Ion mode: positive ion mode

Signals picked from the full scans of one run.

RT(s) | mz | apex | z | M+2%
188 | 229.153 | 3.8e1 | - | -
188 | 142.964 | 7.1e0 | - | -
188 | 155.003 | 3.1e1 | - | -
188 | 112.962 | 1.3e1 | - | -
188 | 139.026 | 1.2e1 | - | -
189 | 130.970 | 3.6e1 | - | -
189 | 186.959 | 2.8e1 | - | -
189 | 102.091 | 1.9e1 | - | -
189 | 110.017 | 1.2e1 | - | -
190 | 182.968 | 8.1e0 | - | -
190 | 128.950 | 3.9e1 | - | -
191 | 200.998 | 1.1e1 | - | -
193 | 114.977 | 1.1e1 | - | -
193 | 221.108 | 6.2e0 | - | -
193 | 186.961 | 2.7e1 | - | -
194 | 145.930 | 9.4e0 | - | -
196 | 727.216 | 3.5e1 | - | -
196 | 185.983 | 9.1e0 | - | -
196 | 186.956 | 2.8e1 | - | -
197 | 158.005 | 1.4e1 | - | -
197 | 110.017 | 1.0e1 | - | -
197 | 236.940 | 8.1e0 | - | -
199 | 128.953 | 4.9e1 | - | -
199 | 102.094 | 2.3e1 | - | -
201 | 155.006 | 2.1e1 | - | -
201 | 100.508 | 9.1e0 | - | -
202 | 186.963 | 2.5e1 | - | -
202 | 169.979 | 1.4e1 | - | -
203 | 190.052 | 2.8e1 | - | -
204 | 130.967 | 4.9e1 | - | -
204 | 115.961 | 9.1e0 | - | -
205 | 154.999 | 2.0e1 | - | -
205 | 112.019 | 1.2e1 | - | -
206 | 112.955 | 1.0e1 | - | -
207 | 114.973 | 1.5e1 | - | -
208 | 145.928 | 1.5e1 | - | -
209 | 186.959 | 3.3e1 | - | -
209 | 111.020 | 2.6e1 | - | -
212 | 102.094 | 2.2e1 | - | -
213 | 130.157 | 8.4e0 | - | -
